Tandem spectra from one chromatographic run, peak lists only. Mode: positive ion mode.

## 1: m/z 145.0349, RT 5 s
peaks = [(84.960, 13), (97.008, 7), (104.009, 4), (121.966, 15), (122.019, 100)]

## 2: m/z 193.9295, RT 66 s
peaks = [(58.066, 31), (84.960, 5), (135.044, 100), (170.914, 6), (188.924, 15), (193.930, 8)]

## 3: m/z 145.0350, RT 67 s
peaks = [(84.960, 15), (97.008, 6), (121.966, 12), (122.019, 100)]

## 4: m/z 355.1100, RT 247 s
peaks = [(242.092, 7), (243.089, 11), (244.095, 12), (257.104, 11), (259.118, 89), (260.122, 8), (305.069, 100), (306.071, 8), (323.082, 9)]

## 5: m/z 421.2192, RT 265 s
peaks = [(57.061, 5), (98.090, 5), (157.812, 6), (183.062, 23), (232.072, 6), (253.103, 12), (282.107, 26), (289.226, 8), (352.851, 6), (400.133, 8), (421.215, 100)]

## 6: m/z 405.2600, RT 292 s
peaks = [(53.022, 2), (91.912, 3), (156.820, 2), (202.202, 2), (387.252, 20), (405.265, 100)]

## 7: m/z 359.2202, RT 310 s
peaks = [(60.959, 6), (109.065, 10), (111.092, 7), (206.929, 8), (341.210, 14), (359.219, 100)]

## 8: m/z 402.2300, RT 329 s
peaks = [(91.935, 9), (251.263, 10), (266.242, 11), (278.889, 11), (402.233, 100)]

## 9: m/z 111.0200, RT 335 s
peaks = [(70.942, 44), (77.999, 11), (78.999, 4), (87.004, 70), (88.004, 100), (88.952, 13), (89.002, 27), (96.009, 6), (97.010, 45), (98.007, 11)]

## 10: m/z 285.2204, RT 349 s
peaks = [(57.070, 18), (69.070, 5), (81.070, 7), (95.086, 7), (117.070, 5), (129.070, 48), (131.085, 8), (141.069, 5), (145.101, 23), (157.101, 17), (169.101, 16), (171.116, 6), (173.132, 5), (183.117, 13), (197.132, 7), (201.127, 24), (267.211, 14), (285.218, 100)]

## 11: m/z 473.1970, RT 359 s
peaks = [(136.931, 8), (154.941, 26), (172.952, 12), (210.967, 26), (228.977, 11), (319.194, 37), (334.960, 5), (337.204, 21), (343.341, 5), (362.134, 6), (455.187, 43), (473.198, 100)]

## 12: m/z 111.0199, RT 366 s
peaks = [(70.942, 23), (70.958, 5), (77.999, 9), (87.004, 54), (88.004, 100), (88.952, 8), (89.002, 26), (96.009, 5), (97.009, 44), (98.007, 11)]

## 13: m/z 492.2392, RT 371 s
peaks = [(95.086, 4), (136.931, 19), (154.941, 38), (155.011, 6), (172.952, 45), (190.963, 5), (192.958, 6), (197.984, 7), (210.967, 37), (228.978, 21), (337.273, 14), (338.277, 6), (393.173, 7), (431.186, 18), (449.197, 100), (450.200, 17), (467.209, 5), (492.242, 6)]

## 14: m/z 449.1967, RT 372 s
peaks = [(57.034, 7), (58.031, 5), (98.984, 6), (136.931, 30), (136.999, 10), (154.942, 48), (155.011, 13), (157.027, 5), (172.952, 73), (184.073, 9), (190.963, 13), (192.957, 9), (210.968, 50), (228.978, 39), (312.260, 6), (393.169, 10), (431.189, 13), (449.198, 100)]

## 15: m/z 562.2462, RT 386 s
peaks = [(104.107, 24), (154.941, 9), (172.952, 7), (210.967, 8), (228.979, 9), (445.672, 5), (457.204, 32), (475.214, 100), (476.216, 8), (484.571, 5), (532.233, 7), (539.699, 6)]

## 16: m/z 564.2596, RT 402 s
peaks = [(86.096, 15), (136.931, 7), (154.941, 17), (172.952, 16), (184.073, 100), (210.967, 15), (228.978, 15), (423.310, 6), (459.218, 7), (477.228, 30), (523.232, 12)]

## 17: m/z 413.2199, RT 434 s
peaks = [(52.031, 4), (54.055, 4), (57.070, 4), (70.103, 5), (74.923, 4), (76.043, 5), (131.985, 5), (219.274, 4), (273.328, 4), (293.178, 52), (299.190, 6), (302.886, 5), (311.188, 100), (312.192, 6), (323.725, 5), (325.093, 5), (367.216, 23), (381.748, 5)]

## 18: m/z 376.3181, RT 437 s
peaks = [(60.547, 4), (63.426, 3), (81.295, 3), (101.835, 4), (158.374, 4), (161.770, 4), (376.318, 100)]

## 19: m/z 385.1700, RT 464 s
peaks = [(131.000, 18), (140.984, 40), (143.000, 19), (155.000, 16), (167.000, 18), (169.016, 20), (170.995, 33), (174.990, 47), (177.020, 16), (185.010, 29), (189.005, 100), (197.010, 16), (203.020, 18), (209.010, 23), (211.025, 24), (215.019, 17), (223.026, 20), (385.167, 100)]

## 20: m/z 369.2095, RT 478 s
peaks = [(50.006, 2), (55.055, 2), (125.117, 2), (268.829, 3), (369.210, 100)]

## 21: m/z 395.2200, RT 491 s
peaks = [(116.972, 28), (116.984, 22), (131.000, 14), (145.016, 17), (158.995, 30), (170.995, 21), (173.010, 50), (174.990, 55), (177.005, 25), (181.052, 17), (185.011, 18), (187.026, 17), (189.005, 60), (203.021, 18), (209.084, 15), (313.166, 50), (331.177, 100), (349.188, 42)]

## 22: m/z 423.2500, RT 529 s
peaks = [(116.972, 27), (116.984, 25), (131.000, 25), (145.016, 21), (157.015, 19), (158.995, 28), (170.995, 22), (173.010, 60), (174.990, 77), (177.005, 48), (181.052, 19), (185.010, 24), (187.026, 26), (189.005, 93), (203.021, 28), (341.197, 45), (359.209, 100), (377.219, 31)]

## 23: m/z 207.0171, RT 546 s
peaks = [(115.964, 100), (116.972, 5), (133.974, 22), (156.991, 4), (165.113, 8), (165.991, 6), (184.002, 11)]

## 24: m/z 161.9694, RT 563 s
peaks = [(60.091, 82), (88.071, 97), (101.039, 100)]

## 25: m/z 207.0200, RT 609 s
peaks = [(115.964, 100), (133.974, 25), (165.990, 11), (184.001, 14)]

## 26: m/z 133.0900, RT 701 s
peaks = [(51.058, 5), (62.929, 6), (64.928, 71), (76.934, 6), (78.070, 6), (89.002, 43), (89.060, 100), (90.001, 8), (98.007, 27), (117.959, 10), (123.964, 72)]

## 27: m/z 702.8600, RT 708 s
peaks = [(90.977, 53), (158.964, 60), (226.951, 100), (362.926, 13)]

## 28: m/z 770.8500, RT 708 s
peaks = [(90.977, 44), (158.964, 56), (178.017, 5), (190.965, 5), (195.002, 7), (206.932, 6), (226.951, 100), (261.088, 6), (294.938, 8), (316.322, 5), (354.169, 5), (362.926, 26), (372.346, 6), (556.261, 8), (703.175, 6)]

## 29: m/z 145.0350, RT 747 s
peaks = [(55.935, 6), (62.929, 12), (84.960, 11), (90.948, 5), (97.007, 6), (103.955, 8), (104.009, 4), (118.967, 8), (121.966, 79), (122.019, 100), (126.955, 10)]

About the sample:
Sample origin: Mus musculus
Acquired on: Q Exactive
Preparation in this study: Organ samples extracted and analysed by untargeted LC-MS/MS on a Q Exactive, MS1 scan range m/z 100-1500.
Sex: female
Material: lung
Title: ABX 3D Mouse Plates 22-28
